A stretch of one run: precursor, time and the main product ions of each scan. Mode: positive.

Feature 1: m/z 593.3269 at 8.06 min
dominant: 593.3264. intermediate: 129.0887, 175.1491, 179.0652, 183.1357, 241.1874, 279.2308, 281.1567, 316.2261, 349.2964, 418.3678, 551.3495, 567.2480, 591.4700.

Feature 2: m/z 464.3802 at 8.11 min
dominant: 287.1960, 399.3560, 409.3511, 427.3431, 428.3688. intermediate: 133.0390, 157.1002, 199.1378, 242.2061, 381.3559, 427.3770, 445.3894, 462.3665, 462.4174.

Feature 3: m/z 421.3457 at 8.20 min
dominant: 96.0812, 97.0956, 110.1040, 131.1151, 179.1759, 180.9954, 253.1903, 271.2454, 293.1155, 311.2332, 365.0992, 367.1921, 395.2464, 403.3549.

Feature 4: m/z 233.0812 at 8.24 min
dominant: 233.0809. minor: 160.3755.

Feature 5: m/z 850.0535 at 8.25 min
dominant: 168.0844, 427.3671, 807.8497, 807.9966, 809.0121. intermediate: 219.1582, 245.9308, 259.2077, 267.1663, 362.9454, 404.1320, 411.3451, 421.3161, 848.5272.

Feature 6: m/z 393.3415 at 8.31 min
dominant: 97.1004, 109.0963, 119.0793, 131.0868, 133.0826, 157.1002, 158.1090, 187.1521, 243.1821, 253.1764, 253.2008, 255.1973, 279.0966, 309.2542.

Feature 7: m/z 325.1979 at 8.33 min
dominant: 325.1974. intermediate: 97.0930, 165.1322, 323.2536. minor: 98.1008, 128.0658, 177.1201, 184.8055, 213.1437, 230.1946, 267.2668, 280.8967, 291.1767, 292.2382.

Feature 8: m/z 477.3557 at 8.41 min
dominant: 477.3595. intermediate: 177.0865, 189.0851, 203.1872, 222.1188, 261.2302, 314.2719, 323.1693, 393.2976, 417.3344, 431.3582, 475.3516, 475.3929. minor: 445.3991.

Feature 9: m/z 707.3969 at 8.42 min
dominant: 707.3966. minor: 115.0756, 117.0942, 175.1389, 233.1770, 337.1042, 338.1164, 365.1340, 577.2521, 651.3256, 652.3277, 653.3089, 704.5168, 705.5330.

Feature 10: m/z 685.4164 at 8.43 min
dominant: 223.0207, 249.0058, 267.0103, 295.0014, 296.0049, 297.0194, 313.0211, 371.0930, 426.1451, 427.1633, 481.1788, 481.2217, 483.2180, 611.3486.

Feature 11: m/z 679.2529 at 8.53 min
dominant: 337.1011, 338.1196, 365.1049, 365.1416. intermediate: 117.0899, 118.0929, 157.1194, 251.1305, 265.2079, 287.2739, 366.1333, 367.1395, 447.2832, 677.4058.

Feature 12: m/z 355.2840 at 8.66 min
dominant: 109.0989, 129.0452, 222.0580, 336.2000, 339.2850, 339.3103. intermediate: 82.0556, 176.1002, 210.0231, 223.1341, 241.9821, 353.2225.

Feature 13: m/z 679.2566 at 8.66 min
dominant: 337.1056, 365.1357. intermediate: 177.1054, 243.1071, 338.1299, 365.0907, 366.1368, 677.4917. minor: 114.0953, 195.0999, 198.2210, 216.9236, 447.2874, 677.4055.

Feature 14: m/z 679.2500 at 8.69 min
dominant: 365.1322. intermediate: 184.1211, 337.0853, 337.1143, 366.1223, 379.1659, 608.3842, 677.4902, 677.5977. minor: 95.0496, 195.0710, 280.2584, 337.0565, 365.2651.

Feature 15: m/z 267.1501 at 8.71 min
dominant: 109.1015, 164.1013, 220.1441, 231.1388, 249.1634.

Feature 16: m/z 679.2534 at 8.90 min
dominant: 337.1084, 365.1335, 366.1408, 495.2481, 663.4593. intermediate: 327.0823, 338.1096, 365.0947, 384.1548, 439.2030, 551.3235, 607.3932, 663.3954, 664.4715.

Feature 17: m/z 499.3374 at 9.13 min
dominant: 499.3425. intermediate: 215.1174. minor: 95.0479, 159.1121, 261.0954, 330.8040, 380.2206, 404.1959, 431.3337, 454.2459, 461.3148, 463.4260, 475.3887, 497.4452.

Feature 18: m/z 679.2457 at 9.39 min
dominant: 337.1024, 365.1316. intermediate: 338.1074, 366.1107, 366.1364, 677.6077. minor: 283.2519, 296.1860, 337.0512, 339.1148, 365.0617, 676.4471, 677.4540, 677.5420.

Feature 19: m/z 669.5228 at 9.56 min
dominant: 669.5210. intermediate: 411.3392, 667.5521. minor: 101.0987, 131.0779, 189.1356, 271.1705, 279.1045, 293.0605, 313.2878, 325.1887, 423.3676, 429.0788, 667.4776.

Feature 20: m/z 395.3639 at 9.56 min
dominant: 159.0960, 395.3645. intermediate: 89.0491, 95.0783, 133.0963, 145.0740, 159.0740, 169.0994, 175.1314, 187.1504, 199.1310, 289.2681, 297.2438, 337.1072.

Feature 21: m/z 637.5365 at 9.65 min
dominant: 637.5300. intermediate: 337.1022, 635.5026. minor: 123.1184, 260.2318, 285.2591, 295.2391, 415.3324, 518.1295, 537.2923, 579.2590, 601.4759, 620.5234, 635.5532.

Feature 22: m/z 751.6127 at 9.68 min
dominant: 751.6089. minor: 117.0970, 151.1145, 158.1302, 262.2409, 269.2343, 269.2510, 286.1503, 328.3246, 329.1073, 574.5634, 574.6137, 748.6818, 749.5923.

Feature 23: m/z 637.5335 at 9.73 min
dominant: 637.5386. minor: 81.0345, 281.2117, 337.1113, 387.2396, 410.3593, 412.3657, 433.3357, 477.3661, 483.2867, 618.6033, 634.6049, 635.4788, 635.5308.

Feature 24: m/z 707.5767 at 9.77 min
dominant: 365.1320, 707.5724. minor: 115.0807, 173.1408, 309.2031, 366.1382, 367.1381, 371.3428, 397.3926, 453.3300, 603.6741, 691.3978, 705.5251, 705.5635.

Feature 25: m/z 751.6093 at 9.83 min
dominant: 751.5987. minor: 115.1035, 165.1253, 281.1231, 315.1563, 388.2633, 408.3850, 469.3297, 493.4337, 510.7578, 525.3948, 685.3732, 714.2441, 737.6031.

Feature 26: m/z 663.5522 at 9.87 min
dominant: 663.5511. minor: 284.2740, 291.2264, 321.1682, 337.2000, 347.1588, 365.1400, 441.3186, 493.4500, 541.4037, 625.3296, 636.1660, 642.4424, 661.5219.

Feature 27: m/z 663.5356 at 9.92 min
dominant: 81.0223, 104.1063, 158.9582, 218.9166, 236.0258, 316.8977, 337.0967, 366.1366, 369.8789, 383.2309, 459.0523, 625.3867, 661.4894, 661.8530.

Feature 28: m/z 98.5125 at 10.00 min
dominant: 87.0028, 98.5143. intermediate: 90.9473, 96.5096. minor: 89.6131, 89.6469.

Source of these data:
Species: Homo sapiens
Acquired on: maXis
Study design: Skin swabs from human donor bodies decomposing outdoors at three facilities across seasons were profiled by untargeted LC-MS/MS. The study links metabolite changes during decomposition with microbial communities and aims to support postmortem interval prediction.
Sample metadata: clinical group: deceased; extract: 80% methanol; treatment: decomposition of donor body outdoors; material: skin swab; method: reverse phase C18, positive ESI, maXis II
Dataset: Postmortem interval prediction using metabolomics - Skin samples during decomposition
